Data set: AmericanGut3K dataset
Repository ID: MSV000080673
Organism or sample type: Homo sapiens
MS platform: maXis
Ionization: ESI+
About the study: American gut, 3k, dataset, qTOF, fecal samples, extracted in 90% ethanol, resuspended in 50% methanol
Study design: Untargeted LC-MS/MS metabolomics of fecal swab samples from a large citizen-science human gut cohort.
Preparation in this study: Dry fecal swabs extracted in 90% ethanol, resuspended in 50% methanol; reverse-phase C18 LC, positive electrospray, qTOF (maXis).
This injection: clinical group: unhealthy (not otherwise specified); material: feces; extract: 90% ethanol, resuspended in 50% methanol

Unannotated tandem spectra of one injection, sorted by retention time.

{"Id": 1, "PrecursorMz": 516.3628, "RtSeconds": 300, "msms": [[171.136, 999], [514.358, 209], [497.331, 140], [172.140, 127], [89.058, 42], [133.083, 39], [498.335, 34], [177.110, 30]]}

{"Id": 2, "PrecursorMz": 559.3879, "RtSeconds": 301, "msms": [[171.136, 999], [541.359, 232], [559.386, 146], [172.138, 82], [542.362, 60], [89.058, 57], [133.084, 51], [177.107, 30]]}

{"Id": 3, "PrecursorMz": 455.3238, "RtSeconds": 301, "msms": [[171.136, 999], [455.328, 450], [437.314, 89], [172.139, 82], [453.260, 48], [155.010, 46], [159.112, 40], [453.205, 40], [201.164, 39], [177.112, 37], [333.084, 35], [419.290, 35], [229.051, 34], [205.154, 32], [230.158, 31], [255.168, 31], [407.327, 30], [439.267, 30], [213.110, 28], [453.301, 27], [145.064, 26], [169.120, 26]]}

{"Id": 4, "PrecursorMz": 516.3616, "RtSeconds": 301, "msms": [[171.136, 999], [514.358, 244], [497.330, 201], [172.140, 112], [89.058, 62], [498.334, 40], [133.085, 37], [177.112, 26], [516.368, 23]]}

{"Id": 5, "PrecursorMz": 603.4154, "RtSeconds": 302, "msms": [[171.136, 999], [603.416, 140], [585.386, 118], [172.139, 102], [133.084, 86], [89.058, 65], [586.389, 35]]}

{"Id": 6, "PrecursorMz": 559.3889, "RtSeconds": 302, "msms": [[171.136, 999], [541.356, 205], [559.386, 123], [172.140, 94], [542.365, 63], [133.084, 49], [89.058, 47], [177.110, 20]]}

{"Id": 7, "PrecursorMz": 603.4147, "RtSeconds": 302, "msms": [[171.137, 999], [603.414, 141], [585.382, 137], [172.139, 109], [133.084, 91], [89.059, 63], [586.390, 53], [177.113, 26]]}

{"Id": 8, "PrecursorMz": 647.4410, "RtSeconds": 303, "msms": [[171.136, 999], [647.442, 227], [629.413, 121], [172.139, 65], [133.085, 62], [89.058, 58], [630.415, 25], [215.162, 24], [177.110, 23], [303.217, 23], [221.134, 21]]}

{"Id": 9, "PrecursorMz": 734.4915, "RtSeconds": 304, "msms": [[171.137, 999], [734.490, 702], [172.139, 123], [89.058, 99], [717.461, 79], [133.084, 67], [343.128, 62], [177.110, 58], [718.459, 52], [215.163, 46], [344.133, 31], [423.335, 26], [162.129, 21], [96.132, 20]]}

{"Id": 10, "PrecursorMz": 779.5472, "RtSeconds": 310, "msms": [[391.283, 999], [373.272, 560], [355.262, 506], [371.257, 485], [309.257, 432], [389.268, 378], [392.286, 242], [325.252, 227], [372.259, 135], [337.251, 134], [374.275, 128], [356.265, 124], [310.258, 95], [390.271, 92], [353.246, 79], [145.099, 64], [199.147, 50], [326.254, 47], [213.162, 47], [147.115, 41], [215.177, 40], [335.236, 35]]}

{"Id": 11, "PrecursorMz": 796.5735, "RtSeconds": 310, "msms": [[411.250, 999], [371.257, 944], [406.294, 891], [391.284, 687], [389.268, 644], [373.272, 481], [325.252, 346], [408.308, 294], [355.262, 278], [413.265, 270], [407.297, 248], [372.260, 239], [309.257, 208], [412.253, 169], [392.287, 148], [390.271, 139], [374.276, 105], [353.246, 103], [326.254, 78], [337.250, 70], [356.265, 62], [409.313, 62]]}

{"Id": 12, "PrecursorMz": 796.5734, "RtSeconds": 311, "msms": [[411.250, 999], [371.257, 722], [406.294, 659], [389.268, 508], [325.251, 287], [391.282, 208], [372.260, 190], [412.253, 179], [407.298, 157], [373.272, 146], [390.271, 126], [413.266, 113], [353.245, 113], [408.308, 96], [355.262, 91], [326.254, 64], [309.257, 56], [392.286, 51], [335.237, 39], [354.249, 35], [307.240, 33], [147.116, 25]]}

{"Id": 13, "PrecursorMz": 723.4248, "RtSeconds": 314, "msms": [[411.249, 999], [412.251, 165], [337.236, 148], [413.269, 112], [355.267, 73], [325.247, 56], [373.273, 53], [356.263, 35], [371.257, 33], [413.209, 30], [414.264, 30], [159.117, 29], [297.239, 29], [406.293, 26], [279.229, 23], [395.210, 22], [408.303, 22], [720.467, 22], [335.178, 21], [372.254, 21]]}

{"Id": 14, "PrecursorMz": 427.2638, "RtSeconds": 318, "msms": [[285.242, 999], [286.241, 252], [408.255, 149], [254.245, 114], [365.204, 86], [409.254, 73], [427.261, 64], [247.168, 58], [145.101, 57], [155.009, 55], [411.293, 48], [149.128, 46], [366.208, 45], [216.065, 38], [380.323, 36], [161.128, 33], [199.144, 31], [262.971, 31], [391.285, 30], [381.264, 29], [191.183, 28], [357.146, 28]]}

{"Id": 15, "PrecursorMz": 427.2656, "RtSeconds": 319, "msms": [[285.240, 999], [408.249, 162], [427.263, 151], [286.241, 145], [254.249, 140], [211.202, 61], [409.248, 58], [425.260, 56], [135.117, 50], [366.213, 49], [216.059, 45], [142.025, 42], [365.216, 38], [117.091, 37], [273.190, 36], [295.195, 36], [243.178, 35], [191.112, 35], [217.199, 35], [198.053, 34], [309.260, 34], [365.099, 34]]}

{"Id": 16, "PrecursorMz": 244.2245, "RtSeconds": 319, "msms": [[202.215, 999], [244.224, 437], [184.205, 178], [226.221, 122], [189.949, 93], [242.281, 76], [203.214, 59], [241.129, 56], [165.066, 54], [150.129, 51]]}

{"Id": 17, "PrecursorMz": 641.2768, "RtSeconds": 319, "msms": [[641.271, 999], [639.320, 465], [521.232, 224], [199.145, 215], [579.275, 176], [257.186, 164], [461.222, 153], [87.042, 143], [582.261, 134], [581.261, 120], [260.177, 116], [83.011, 113], [157.100, 113], [171.113, 111], [182.102, 102], [638.290, 97], [119.083, 95], [313.290, 92], [639.432, 92], [561.278, 90], [330.172, 86], [546.873, 86]]}

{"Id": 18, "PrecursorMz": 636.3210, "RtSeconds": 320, "msms": [[199.146, 999], [559.275, 624], [257.187, 373], [129.069, 314], [557.301, 251], [260.175, 248], [259.165, 225], [319.193, 201], [333.231, 182], [636.319, 180], [320.194, 177], [459.230, 156], [498.291, 151], [581.260, 145], [464.538, 135], [161.130, 132], [258.192, 130], [277.177, 124], [243.205, 122], [519.270, 119], [499.305, 116], [313.264, 111]]}

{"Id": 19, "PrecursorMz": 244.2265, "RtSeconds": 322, "msms": [[244.229, 999], [227.203, 255], [183.178, 196], [81.068, 162], [139.047, 152], [228.213, 141], [129.092, 110], [215.143, 96], [99.079, 72], [202.198, 72], [109.100, 62], [199.117, 62]]}

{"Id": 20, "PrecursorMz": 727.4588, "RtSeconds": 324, "msms": [[415.282, 999], [416.282, 283], [357.275, 159], [433.291, 116], [358.283, 92], [725.334, 91], [434.298, 55], [665.321, 50], [335.215, 49], [410.322, 37], [413.264, 36], [133.090, 35], [221.147, 34], [411.326, 34], [359.283, 31], [417.286, 31], [615.366, 27], [117.066, 27], [724.332, 27], [197.121, 24], [690.734, 23], [95.090, 22]]}

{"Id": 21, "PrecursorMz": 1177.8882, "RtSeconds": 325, "msms": [[357.278, 999], [785.593, 325], [358.280, 233], [786.597, 168], [375.288, 138], [339.266, 64], [787.599, 60], [376.293, 38], [359.285, 27], [215.178, 24], [783.577, 24], [393.298, 21]]}

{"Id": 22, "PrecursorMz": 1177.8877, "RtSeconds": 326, "msms": [[357.278, 999], [785.596, 327], [358.281, 250], [786.598, 179], [375.287, 140], [787.597, 54], [339.267, 52], [783.577, 46], [784.578, 39], [355.265, 34], [373.271, 34], [376.291, 33], [359.282, 27]]}

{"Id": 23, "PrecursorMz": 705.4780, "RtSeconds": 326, "msms": [[357.278, 999], [355.261, 336], [373.273, 316], [358.280, 234], [337.253, 127], [356.266, 119], [374.273, 86], [339.266, 84], [375.289, 55], [247.169, 44], [215.178, 43], [161.131, 39], [229.195, 38], [135.114, 36], [147.115, 36], [221.151, 33], [195.139, 31], [338.252, 31], [261.183, 30], [321.248, 28], [201.160, 27], [121.099, 27]]}

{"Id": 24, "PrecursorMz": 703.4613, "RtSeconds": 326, "msms": [[357.277, 999], [355.262, 599], [373.273, 549], [337.251, 249], [358.285, 216], [374.277, 148], [356.264, 142], [375.285, 86], [339.264, 73], [215.174, 63], [221.153, 59], [319.241, 55], [338.253, 53], [147.116, 43], [247.171, 43], [211.148, 41], [161.129, 39], [261.181, 39], [133.097, 35], [149.130, 34], [285.221, 34], [195.135, 32]]}

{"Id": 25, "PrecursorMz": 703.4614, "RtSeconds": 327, "msms": [[355.262, 999], [357.279, 980], [373.273, 861], [356.266, 344], [337.251, 292], [374.275, 175], [358.281, 172], [375.285, 102], [338.257, 95], [247.169, 81], [261.184, 67], [189.164, 67], [215.177, 58], [339.268, 57], [213.166, 55], [319.238, 54], [195.136, 53], [359.284, 52], [187.147, 49], [221.152, 48], [121.099, 41], [147.116, 39]]}

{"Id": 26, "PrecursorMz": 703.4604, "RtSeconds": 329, "msms": [[355.261, 999], [357.278, 809], [373.274, 788], [337.251, 459], [374.276, 265], [358.279, 209], [356.266, 198], [375.292, 116], [319.238, 102], [213.166, 91], [225.166, 82], [261.186, 77], [338.254, 75], [161.130, 68], [215.179, 67], [197.131, 65], [359.282, 60], [243.166, 59], [173.129, 53], [163.147, 51], [177.124, 50], [149.095, 50]]}

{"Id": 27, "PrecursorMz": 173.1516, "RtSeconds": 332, "msms": [[173.151, 999], [103.072, 334], [104.077, 83], [111.115, 83], [128.061, 75], [95.086, 61]]}

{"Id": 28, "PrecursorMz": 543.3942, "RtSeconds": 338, "msms": [[199.167, 999], [525.363, 165], [200.171, 132], [89.058, 66], [543.391, 61], [526.368, 57], [133.084, 25]]}

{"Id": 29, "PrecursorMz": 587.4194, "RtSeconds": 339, "msms": [[199.168, 999], [569.390, 138], [200.171, 129], [587.418, 128], [570.396, 49], [89.059, 48], [133.085, 34], [585.278, 24]]}

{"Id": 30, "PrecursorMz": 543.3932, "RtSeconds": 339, "msms": [[199.167, 999], [525.363, 210], [200.171, 129], [543.393, 76], [526.366, 53], [89.058, 53], [133.084, 37], [177.111, 22]]}

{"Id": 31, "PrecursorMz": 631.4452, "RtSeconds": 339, "msms": [[199.168, 999], [631.446, 124], [613.417, 106], [200.171, 104], [614.418, 51], [133.083, 51], [89.058, 43], [177.108, 24]]}

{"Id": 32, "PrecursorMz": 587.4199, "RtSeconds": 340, "msms": [[199.168, 999], [569.389, 134], [200.171, 108], [587.419, 96], [89.058, 55], [133.085, 53], [570.393, 45], [584.277, 44], [177.111, 21]]}

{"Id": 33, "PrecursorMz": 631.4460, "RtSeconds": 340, "msms": [[199.168, 999], [631.444, 177], [200.172, 145], [613.416, 123], [133.084, 70], [89.058, 65], [614.422, 36], [177.110, 29]]}

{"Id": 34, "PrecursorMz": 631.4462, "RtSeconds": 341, "msms": [[199.168, 999], [200.171, 158], [631.445, 134], [613.417, 111], [89.058, 66], [133.084, 58], [614.415, 21]]}

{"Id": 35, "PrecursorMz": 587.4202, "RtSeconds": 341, "msms": [[199.168, 999], [569.389, 128], [200.170, 116], [587.418, 114], [133.083, 52], [89.060, 52], [570.396, 34], [584.277, 31], [201.172, 25], [177.111, 23]]}

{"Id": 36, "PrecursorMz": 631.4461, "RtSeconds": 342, "msms": [[199.168, 999], [200.173, 136], [631.445, 113], [133.085, 97], [613.418, 96], [89.059, 38], [614.418, 22]]}

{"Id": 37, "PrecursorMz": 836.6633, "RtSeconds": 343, "msms": [[836.660, 999], [582.854, 492], [417.296, 314], [424.283, 236], [312.250, 217], [737.508, 211], [329.043, 167], [738.501, 141], [583.858, 132], [399.281, 104], [418.300, 101], [400.285, 71], [229.068, 67], [427.957, 65], [284.262, 59], [541.284, 59], [723.415, 59], [219.121, 58], [163.066, 54], [89.057, 51], [200.160, 50], [284.047, 47]]}

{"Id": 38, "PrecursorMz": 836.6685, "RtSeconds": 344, "msms": [[836.663, 999], [582.853, 312], [737.506, 306], [424.288, 191], [738.506, 136], [312.252, 125], [329.042, 112], [709.764, 104], [509.860, 95], [583.848, 72], [417.291, 66], [229.057, 61], [399.281, 61], [417.260, 59], [418.298, 55], [199.170, 54], [157.079, 52], [424.141, 52], [106.049, 50], [739.508, 47], [717.427, 46], [424.243, 45]]}

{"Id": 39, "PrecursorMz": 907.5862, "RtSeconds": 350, "msms": [[454.291, 999], [313.272, 387], [455.290, 224], [907.589, 127], [393.243, 126], [314.273, 87], [349.214, 82], [454.225, 72], [436.283, 70], [456.314, 70], [409.243, 69], [131.084, 65], [456.286, 64], [143.085, 57], [401.236, 51], [212.145, 45], [427.252, 44], [436.257, 42], [407.174, 41], [158.107, 37], [216.059, 37], [434.736, 37]]}

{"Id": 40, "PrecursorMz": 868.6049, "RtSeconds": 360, "msms": [[438.299, 999], [266.284, 394], [439.300, 289], [284.293, 190], [440.302, 82], [420.286, 78], [439.216, 61], [866.545, 48], [155.005, 46], [267.286, 45], [866.963, 45], [688.383, 41], [693.409, 40], [414.315, 39], [569.312, 39], [303.686, 38], [87.045, 35], [651.303, 35], [776.608, 35], [117.086, 33], [364.268, 33], [864.513, 32]]}

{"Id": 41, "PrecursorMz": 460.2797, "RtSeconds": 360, "msms": [[417.238, 999], [337.269, 178], [442.314, 164], [176.994, 151], [120.966, 144], [442.266, 144], [283.227, 140], [81.067, 137], [195.006, 130], [309.217, 123], [399.229, 123], [423.344, 123], [107.088, 113], [203.148, 113], [341.998, 113], [443.330, 113], [153.122, 110], [175.140, 110], [201.133, 110], [250.154, 106], [150.097, 103], [215.021, 103]]}

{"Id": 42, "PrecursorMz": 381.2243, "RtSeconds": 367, "msms": [[381.227, 999], [321.204, 346], [379.204, 165], [359.232, 94], [187.151, 86], [293.295, 73], [379.302, 64], [223.052, 60], [324.201, 60], [199.042, 58], [251.210, 56], [111.079, 54], [87.041, 52], [177.020, 51], [171.008, 47], [333.343, 47], [181.163, 43], [253.163, 43], [281.884, 43], [341.208, 43], [281.119, 41], [91.051, 39]]}

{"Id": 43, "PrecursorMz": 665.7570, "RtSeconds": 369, "msms": [[133.084, 999], [177.111, 631], [665.759, 623], [89.058, 614], [663.773, 483], [247.203, 448], [664.109, 415], [221.136, 260], [121.062, 242], [658.427, 194], [144.075, 189], [291.233, 189], [87.042, 174], [658.765, 169], [199.127, 159], [85.101, 148], [658.096, 144], [124.079, 143], [659.744, 141], [330.738, 117], [210.120, 116], [166.094, 115]]}

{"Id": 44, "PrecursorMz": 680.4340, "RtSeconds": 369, "msms": [[133.083, 999], [89.058, 695], [680.438, 521], [177.110, 417], [678.793, 295], [678.445, 275], [677.409, 236], [121.063, 218], [674.428, 208], [291.227, 207], [247.202, 172], [117.091, 152], [407.205, 148], [672.778, 143], [175.097, 133], [221.135, 124], [451.227, 124], [166.092, 122], [673.107, 122], [155.099, 119], [165.089, 117], [134.086, 112]]}

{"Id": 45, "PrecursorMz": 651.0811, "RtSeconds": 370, "msms": [[133.084, 999], [651.081, 918], [89.058, 815], [177.109, 789], [645.406, 476], [649.096, 408], [121.063, 403], [247.205, 396], [291.230, 370], [649.432, 344], [87.043, 291], [645.070, 272], [85.099, 228], [221.138, 228], [451.231, 220], [199.123, 217], [166.088, 194], [645.742, 185], [146.090, 183], [495.257, 178], [407.199, 176], [131.070, 168]]}

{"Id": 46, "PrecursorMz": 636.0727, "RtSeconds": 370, "msms": [[89.058, 999], [133.085, 968], [177.110, 469], [636.074, 459], [291.230, 356], [247.205, 297], [85.100, 235], [87.042, 233], [634.420, 217], [221.137, 211], [121.063, 204], [144.076, 197], [165.090, 154], [629.075, 150], [407.203, 138], [102.067, 137], [630.397, 136], [495.252, 133], [168.105, 121], [265.162, 119], [131.069, 115], [146.093, 110]]}

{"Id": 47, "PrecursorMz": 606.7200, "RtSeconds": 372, "msms": [[133.084, 999], [89.058, 912], [177.110, 504], [247.204, 272], [121.063, 271], [291.228, 263], [221.137, 237], [601.051, 201], [606.720, 194], [85.100, 186], [210.114, 170], [87.042, 169], [265.163, 159], [102.067, 148], [124.079, 146], [127.145, 142], [166.088, 140], [495.255, 135], [147.079, 132], [603.036, 129], [188.101, 127], [601.381, 122]]}

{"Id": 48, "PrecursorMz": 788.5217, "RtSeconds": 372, "msms": [[788.522, 999], [133.084, 326], [89.059, 239], [291.231, 124], [780.009, 111], [177.110, 100], [780.508, 92], [247.203, 89], [782.492, 87], [782.990, 62], [121.062, 52], [85.098, 48], [221.138, 47], [165.090, 47], [147.079, 45], [265.164, 44], [451.225, 43], [785.384, 37], [87.041, 37], [781.022, 36], [495.247, 36], [784.373, 35]]}

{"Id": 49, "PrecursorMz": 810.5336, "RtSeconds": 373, "msms": [[810.534, 999], [133.084, 415], [247.204, 383], [89.058, 346], [291.228, 313], [177.110, 264], [87.042, 166], [121.063, 129], [144.075, 120], [802.515, 111], [273.218, 106], [407.201, 105], [803.025, 104], [165.089, 102], [802.021, 100], [85.099, 97], [117.090, 84], [147.079, 83], [221.139, 79], [175.095, 71], [124.080, 71], [539.281, 68]]}

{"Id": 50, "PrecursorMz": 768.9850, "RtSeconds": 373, "msms": [[768.986, 999], [766.507, 987], [767.008, 947], [89.058, 690], [133.084, 602], [177.111, 409], [291.231, 319], [247.204, 286], [221.136, 207], [131.069, 189], [758.494, 171], [87.043, 154], [121.062, 147], [199.123, 145], [85.099, 143], [757.999, 142], [165.091, 129], [451.230, 128], [760.973, 123], [155.097, 106], [175.095, 100], [758.996, 90]]}

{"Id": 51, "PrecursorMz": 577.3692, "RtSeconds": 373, "msms": [[89.058, 999], [133.084, 927], [177.111, 686], [85.100, 430], [221.136, 295], [87.042, 290], [247.203, 285], [121.063, 269], [572.027, 217], [577.367, 213], [102.066, 212], [571.690, 207], [124.080, 193], [451.227, 183], [265.163, 179], [131.069, 174], [291.230, 171], [210.116, 170], [165.091, 158], [127.146, 154], [146.092, 144], [188.102, 144]]}

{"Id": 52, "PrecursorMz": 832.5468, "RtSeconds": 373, "msms": [[227.198, 999], [832.546, 851], [133.083, 467], [89.059, 382], [177.110, 286], [247.205, 267], [291.229, 224], [87.041, 150], [121.064, 120], [166.090, 119], [144.074, 109], [826.512, 100], [131.068, 94], [228.203, 93], [221.136, 92], [149.095, 85], [407.206, 81], [451.226, 62], [248.207, 60], [539.283, 59], [188.103, 58], [175.097, 55]]}

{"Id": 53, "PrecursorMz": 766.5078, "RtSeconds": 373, "msms": [[766.506, 999], [133.084, 367], [89.058, 256], [247.205, 139], [177.110, 134], [758.501, 118], [291.230, 111], [757.993, 111], [121.062, 74], [760.476, 70], [87.043, 66], [85.099, 52], [495.256, 52], [760.979, 45], [221.136, 43], [265.162, 41], [166.089, 41], [758.995, 41], [451.231, 39], [147.079, 35], [248.210, 33], [131.069, 33]]}

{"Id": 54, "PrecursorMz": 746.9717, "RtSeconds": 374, "msms": [[744.494, 999], [746.973, 986], [744.995, 821], [227.199, 685], [133.084, 618], [89.058, 549], [247.204, 340], [177.111, 283], [291.231, 273], [735.984, 212], [221.138, 150], [87.043, 129], [121.063, 120], [736.486, 107], [228.203, 103], [131.068, 100], [199.122, 93], [165.088, 91], [85.099, 88], [738.459, 86], [117.089, 80], [155.097, 79]]}

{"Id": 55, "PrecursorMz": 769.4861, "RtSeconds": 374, "msms": [[767.009, 999], [769.487, 912], [766.508, 839], [133.084, 802], [89.058, 670], [767.510, 503], [227.200, 440], [291.231, 330], [177.109, 326], [247.205, 321], [87.042, 159], [221.137, 138], [758.002, 137], [758.500, 108], [121.063, 108], [165.088, 107], [451.228, 99], [85.100, 96], [760.474, 96], [292.236, 91], [199.124, 82], [760.973, 79]]}

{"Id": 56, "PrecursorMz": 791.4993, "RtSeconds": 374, "msms": [[227.198, 999], [788.522, 353], [789.023, 318], [133.084, 314], [791.503, 292], [89.058, 219], [789.529, 160], [228.202, 158], [177.111, 127], [247.204, 114], [291.231, 64], [87.043, 49], [773.528, 47], [221.136, 45], [780.506, 43], [121.062, 43], [780.002, 40], [451.231, 39], [175.096, 33], [147.078, 32], [85.100, 27], [265.166, 26]]}

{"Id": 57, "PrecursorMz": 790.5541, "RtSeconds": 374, "msms": [[227.199, 999], [790.553, 886], [788.521, 428], [789.022, 337], [133.084, 198], [228.203, 159], [89.058, 140], [177.111, 100], [773.525, 71], [247.203, 69], [291.230, 56], [87.042, 41], [221.136, 40], [780.505, 35], [780.008, 32], [175.093, 27], [265.164, 27], [774.532, 25], [121.064, 25], [781.015, 24], [131.067, 23], [451.225, 22]]}

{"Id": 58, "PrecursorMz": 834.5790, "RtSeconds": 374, "msms": [[227.199, 999], [834.579, 387], [228.202, 143], [133.084, 135], [832.546, 126], [833.053, 112], [89.058, 105], [177.110, 54], [291.228, 36], [247.203, 28], [817.545, 27], [87.043, 22], [271.225, 20]]}

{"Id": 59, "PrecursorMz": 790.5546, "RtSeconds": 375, "msms": [[227.199, 999], [790.554, 484], [228.203, 170], [788.521, 128], [133.084, 125], [89.058, 107], [789.025, 107], [177.109, 60], [247.206, 36], [773.529, 33], [221.136, 25], [291.229, 25]]}

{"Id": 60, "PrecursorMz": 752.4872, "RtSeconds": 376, "msms": [[752.487, 999], [359.293, 779], [360.296, 198], [749.449, 100], [341.283, 84], [749.951, 73], [149.131, 62], [133.083, 59], [163.147, 59], [750.454, 57], [227.198, 53], [195.137, 52], [249.183, 50], [135.116, 47], [209.152, 42], [228.202, 38], [177.113, 36], [89.058, 36], [323.273, 35], [750.958, 29], [177.162, 28], [181.121, 26]]}

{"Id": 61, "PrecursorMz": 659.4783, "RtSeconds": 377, "msms": [[227.199, 999], [659.477, 242], [228.202, 151], [641.448, 130], [133.084, 86], [89.058, 62], [642.452, 52], [177.110, 36], [656.444, 24]]}

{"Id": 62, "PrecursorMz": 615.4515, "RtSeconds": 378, "msms": [[227.199, 999], [615.450, 184], [597.421, 172], [228.203, 155], [133.085, 72], [598.425, 60], [89.058, 54], [177.111, 31]]}

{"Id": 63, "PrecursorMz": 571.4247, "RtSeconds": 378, "msms": [[227.199, 999], [553.395, 145], [228.202, 136], [571.424, 88], [133.085, 46], [554.398, 46], [89.058, 38], [177.110, 25]]}
